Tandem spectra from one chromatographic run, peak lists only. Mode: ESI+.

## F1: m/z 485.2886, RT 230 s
m/z RA
217.156 46
253.134 69
326.131 54
338.254 38
412.282 74
413.271 60
430.291 70
431.305 100
448.301 44
466.309 80
467.318 57
476.278 70
483.251 58
485.290 89

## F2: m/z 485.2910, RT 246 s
m/z RA
171.118 27
209.132 24
227.143 36
319.239 44
320.243 22
337.252 61
412.286 100
413.278 38
430.294 57
431.293 30
466.313 40
470.289 37
476.286 23
485.286 56

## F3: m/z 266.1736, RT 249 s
m/z RA
119.087 11
161.100 5
161.137 7
203.142 19
204.146 11
207.133 6
219.175 100
220.176 15
264.234 9
266.172 33

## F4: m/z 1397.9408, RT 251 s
m/z RA
337.252 7
412.283 36
413.288 13
430.294 89
431.297 26
448.307 70
449.306 18
466.315 100
467.320 51
468.320 6
931.625 87
932.626 49
933.632 16
934.628 7

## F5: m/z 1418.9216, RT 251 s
m/z RA
412.286 6
430.293 12
448.304 18
466.315 18
467.321 5
488.299 100
489.300 29
490.308 7
931.616 6
953.605 53
954.606 41
955.605 15
969.570 11
970.568 10

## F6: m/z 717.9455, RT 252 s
m/z RA
337.253 41
338.256 13
412.283 50
413.289 20
430.292 29
448.309 18
466.313 55
467.320 28
485.291 16
488.300 31
489.294 15
504.262 100
505.266 29
717.941 52

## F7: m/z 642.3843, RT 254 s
m/z RA
115.087 28
133.081 25
161.096 59
162.098 56
163.062 27
192.081 26
347.135 26
399.240 35
443.263 33
467.254 26
471.174 26
541.578 26
559.586 29
625.347 100

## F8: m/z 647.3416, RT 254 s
m/z RA
223.116 3
295.154 4
311.175 3
312.007 3
312.059 3
313.069 3
316.113 3
462.225 3
507.172 3
615.145 3
632.406 3
636.308 3
645.376 3
647.339 100

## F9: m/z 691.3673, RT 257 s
m/z RA
196.071 5
207.099 7
306.116 6
312.062 8
329.175 6
372.122 6
389.139 5
399.214 7
403.192 5
611.269 6
663.313 6
672.458 4
689.298 7
691.364 100

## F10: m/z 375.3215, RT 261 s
m/z RA
216.119 7
226.212 6
255.910 8
270.243 100
271.250 12
288.127 12
319.200 9
327.105 7
341.189 12
355.261 13
373.204 6
373.236 6
373.276 7
375.321 24

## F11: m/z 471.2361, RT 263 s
m/z RA
142.074 3
151.080 3
164.123 3
168.829 3
177.054 3
198.092 3
241.197 3
245.055 3
291.122 2
354.208 3
406.175 3
469.245 4
469.371 3
471.236 100

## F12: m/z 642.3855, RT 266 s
m/z RA
133.085 15
135.080 26
161.097 63
205.121 21
223.132 21
267.160 34
311.185 27
312.194 14
355.214 28
356.215 12
399.237 23
625.358 100
626.359 44
642.381 69

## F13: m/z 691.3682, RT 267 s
m/z RA
337.162 1
339.222 1
350.203 1
406.164 1
437.190 2
569.197 1
604.319 1
688.415 1
689.353 1
691.367 100

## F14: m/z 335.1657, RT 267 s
m/z RA
147.086 5
157.101 6
161.094 9
173.133 6
179.103 8
184.963 5
223.131 8
261.036 5
324.270 6
332.160 8
333.164 12
333.207 12
333.655 7
335.166 100

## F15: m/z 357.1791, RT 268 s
m/z RA
135.079 7
135.116 8
163.108 8
222.131 7
270.179 7
283.159 8
335.161 10
337.831 7
346.187 6
346.684 9
354.676 9
355.175 8
355.268 8
357.177 100

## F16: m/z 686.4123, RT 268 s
m/z RA
133.089 72
135.081 39
161.099 66
162.096 53
207.135 44
271.275 53
346.154 43
354.208 40
437.196 44
530.248 41
653.357 44
669.392 100
670.385 55
683.338 39

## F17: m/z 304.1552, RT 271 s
m/z RA
123.042 6
129.069 6
129.994 5
135.044 24
152.103 4
165.055 100
166.056 8
181.013 5
190.129 6
240.230 4
302.129 5
302.194 4
302.285 4
304.155 54

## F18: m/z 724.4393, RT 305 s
m/z RA
119.085 4
215.156 5
232.023 6
381.087 7
437.109 6
437.194 100
438.200 45
439.204 7
455.087 7
530.706 6
571.743 6
601.309 6
609.354 7
627.041 8

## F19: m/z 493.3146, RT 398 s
m/z RA
121.102 6
171.060 8
207.087 6
251.129 5
287.132 6
371.167 5
383.159 6
406.157 4
419.180 8
424.177 7
437.182 6
443.191 6
447.168 5
493.312 100

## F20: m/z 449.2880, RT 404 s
m/z RA
138.959 5
215.081 5
221.027 6
337.163 7
365.146 12
383.157 5
401.169 12
412.259 6
419.181 8
421.177 5
430.195 4
437.185 7
447.281 7
449.287 100

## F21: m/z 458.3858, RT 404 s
m/z RA
104.110 9
146.864 8
236.140 7
455.373 9
458.384 100

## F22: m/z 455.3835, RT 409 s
m/z RA
129.102 34
144.100 53
147.113 34
204.105 37
213.185 38
290.024 38
453.271 28
455.379 100

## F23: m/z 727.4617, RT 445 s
m/z RA
109.070 4
214.117 3
273.154 4
281.111 4
308.172 4
341.172 3
379.233 4
385.172 5
416.241 4
419.218 3
621.400 4
641.384 4
677.830 4
727.460 100

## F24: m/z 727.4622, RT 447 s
m/z RA
287.138 3
297.245 4
386.183 3
396.253 5
446.271 4
450.111 4
497.730 4
609.365 4
727.461 100

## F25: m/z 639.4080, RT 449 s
m/z RA
133.103 4
171.118 3
197.138 3
224.158 3
261.164 4
274.135 3
284.160 3
332.185 4
339.178 3
365.206 3
549.357 3
553.301 4
581.360 3
639.406 100

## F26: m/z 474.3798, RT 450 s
m/z RA
144.100 10
168.021 8
177.086 7
177.116 8
223.138 7
236.150 58
237.152 17
325.198 6
431.362 7
450.246 8
454.279 8
461.097 9
472.408 11
474.380 100

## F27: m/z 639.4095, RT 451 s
m/z RA
157.101 3
185.129 3
203.157 3
211.149 3
215.141 2
229.118 2
269.190 3
287.146 3
303.211 2
314.277 2
329.253 2
395.228 3
549.357 3
639.408 100

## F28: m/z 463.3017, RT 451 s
m/z RA
107.088 7
127.036 6
156.079 6
186.083 7
199.141 8
251.085 9
311.200 6
347.684 9
397.175 14
448.310 6
453.307 8
460.214 16
461.259 9
463.302 100

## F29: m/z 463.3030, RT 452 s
m/z RA
91.059 7
177.113 5
186.087 7
227.197 6
295.168 6
337.158 5
377.199 5
379.149 7
385.248 5
389.732 6
407.389 7
433.195 5
461.415 5
463.303 100

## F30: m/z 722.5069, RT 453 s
m/z RA
247.205 24
248.211 15
291.233 44
338.255 29
385.187 19
385.272 22
459.269 17
578.291 28
678.457 24
720.481 17
722.500 100

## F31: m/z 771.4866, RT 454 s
m/z RA
222.012 5
301.143 5
401.213 4
481.335 4
767.518 3
768.449 3
768.529 5
771.484 100

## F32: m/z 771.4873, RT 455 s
m/z RA
333.092 5
488.174 5
603.867 5
767.531 4
768.553 6
769.537 5
769.945 3
771.487 100

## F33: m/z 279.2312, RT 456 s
m/z RA
105.071 7
119.087 7
121.033 11
121.101 5
149.024 100
150.026 13
205.088 6

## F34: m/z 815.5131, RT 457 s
m/z RA
541.338 5
626.349 5
729.382 6
811.555 6
812.559 3
813.451 3
815.511 100

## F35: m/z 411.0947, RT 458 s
m/z RA
197.134 7
207.031 3
211.144 3
227.039 3
227.064 6
271.158 6
282.260 4
296.156 3
303.159 5
318.711 4
397.292 4
409.269 5
411.094 100

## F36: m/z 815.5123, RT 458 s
m/z RA
95.048 6
305.205 5
393.002 6
397.180 6
671.220 6
811.562 6
815.514 100

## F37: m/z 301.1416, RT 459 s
m/z RA
131.082 5
149.019 6
265.027 5
281.148 4
281.249 4
282.048 4
283.042 8
285.026 10
285.218 6
301.142 100

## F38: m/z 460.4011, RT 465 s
m/z RA
165.092 11
165.161 9
307.248 9
315.181 23
337.163 11
379.158 10
380.164 12
397.169 11
433.189 18
441.325 19
442.325 16
458.345 12
458.390 12
460.400 100

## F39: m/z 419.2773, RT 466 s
m/z RA
102.857 2
112.046 2
142.062 3
151.112 2
153.039 2
199.099 3
227.172 3
293.132 11
327.235 2
333.182 3
387.342 2
398.191 3
417.287 2
419.276 100

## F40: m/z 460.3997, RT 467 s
m/z RA
95.085 9
112.050 10
156.078 10
157.106 6
161.130 7
215.088 7
243.121 8
315.179 17
337.163 9
377.184 9
415.178 7
441.323 11
442.326 6
460.399 100

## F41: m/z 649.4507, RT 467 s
m/z RA
176.073 8
275.201 8
302.103 8
311.983 9
333.139 8
351.181 6
351.242 9
376.250 11
377.220 6
417.155 8
460.274 7
490.150 8
646.472 6
649.452 100

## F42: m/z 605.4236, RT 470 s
m/z RA
214.031 9
230.001 10
250.099 8
293.168 13
301.143 9
326.181 8
331.223 5
332.247 8
529.014 8
557.289 6
602.484 6
603.387 6
605.422 100

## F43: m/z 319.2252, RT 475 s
m/z RA
109.066 9
178.170 8
285.179 6
305.170 9
309.682 9
317.199 6
319.225 100

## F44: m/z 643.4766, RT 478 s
m/z RA
203.149 4
297.183 4
311.259 3
330.223 3
331.220 4
339.654 3
343.222 5
347.250 4
549.357 3
550.340 3
627.454 4
640.408 8
641.432 5
643.474 100

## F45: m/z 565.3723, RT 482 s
m/z RA
97.066 7
173.127 9
293.173 100
294.177 22
297.251 9
433.114 7
434.102 9
479.225 11
545.831 7
562.405 7
562.733 7
562.950 9
563.402 6
565.371 26

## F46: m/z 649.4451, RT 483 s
m/z RA
260.057 5
293.174 4
325.148 5
351.179 5
354.162 4
361.223 5
377.228 7
377.268 4
379.220 5
435.267 5
463.320 5
645.471 6
646.477 3
647.408 100

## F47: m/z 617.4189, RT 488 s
m/z RA
95.085 8
109.101 15
137.132 9
145.105 8
381.373 7
387.396 32
405.410 53
406.414 11
423.419 32
441.429 18
459.441 100
460.442 13
599.413 8
617.423 11

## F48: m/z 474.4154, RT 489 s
m/z RA
133.087 5
302.285 5
310.169 7
315.177 6
325.131 5
330.222 11
337.747 7
341.703 7
373.216 12
383.132 7
449.279 6
471.304 5
472.285 10
474.416 100

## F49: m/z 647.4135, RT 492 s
m/z RA
134.100 3
201.054 3
203.052 9
265.016 3
313.115 6
366.260 4
467.346 11
468.345 5
643.473 4
644.476 18
644.902 5
645.404 5
645.478 8
647.410 100

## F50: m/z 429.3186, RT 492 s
m/z RA
109.103 6
133.099 4
145.105 6
160.124 7
179.076 6
271.148 8
393.350 5
426.314 4
427.356 11
429.319 100

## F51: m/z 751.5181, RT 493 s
m/z RA
161.132 8
321.247 6
363.184 5
366.297 8
428.335 5
561.323 6
574.880 7
747.563 6
751.519 100

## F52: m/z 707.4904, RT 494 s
m/z RA
270.967 7
365.209 7
366.299 71
367.301 16
435.225 7
477.244 5
569.394 5
703.523 5
707.492 100

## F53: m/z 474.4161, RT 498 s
m/z RA
113.059 1
131.068 3
144.101 3
145.100 2
156.076 1
162.113 2
190.146 1
195.120 1
203.173 1
236.151 3
293.138 1
315.163 1
340.179 2
474.416 100

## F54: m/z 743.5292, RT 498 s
m/z RA
105.072 1
147.117 1
262.175 1
263.197 1
530.386 1
712.496 1
724.483 1
732.651 1
737.962 1
741.287 1
741.425 1
741.607 1
741.969 1
743.528 100

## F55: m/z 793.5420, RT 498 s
m/z RA
144.067 61
145.071 20
226.213 46
292.228 25
310.238 30
315.168 22
322.240 41
323.248 25
463.286 20
613.490 50
614.478 56
631.492 72
790.581 23
793.542 100

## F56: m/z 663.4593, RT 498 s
m/z RA
234.140 7
315.162 5
318.182 7
341.190 6
343.226 8
359.221 5
365.258 6
370.242 5
387.290 9
430.342 7
483.209 8
661.449 6
661.506 9
663.463 100

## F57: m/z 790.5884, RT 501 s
m/z RA
133.083 51
144.065 33
315.165 38
322.234 39
373.182 28
488.312 21
493.303 27
591.360 33
592.357 25
613.467 22
631.493 33
786.500 23
790.588 100

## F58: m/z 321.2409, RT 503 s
m/z RA
105.069 5
109.095 5
147.050 5
147.108 4
199.113 5
277.178 5
282.698 5
318.714 6
319.231 17
321.238 100

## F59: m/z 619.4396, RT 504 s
m/z RA
123.115 7
135.118 14
137.136 7
159.084 9
321.239 26
322.245 8
343.220 7
405.411 11
459.444 31
460.444 8
524.346 7
617.044 9
617.420 9
619.439 100

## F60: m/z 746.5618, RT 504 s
m/z RA
97.024 14
133.084 27
315.167 21
335.197 13
361.237 18
451.264 14
547.337 21
548.332 17
730.572 18
743.453 26
743.522 31
744.441 18
744.530 17
746.560 100

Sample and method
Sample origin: Cyanobacteria
Acquired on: maXis
Preparation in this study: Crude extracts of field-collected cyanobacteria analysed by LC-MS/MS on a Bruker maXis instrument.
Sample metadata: material: field-collected marine cyanobacteria crude extract; method: maXis LC-MS/MS
Data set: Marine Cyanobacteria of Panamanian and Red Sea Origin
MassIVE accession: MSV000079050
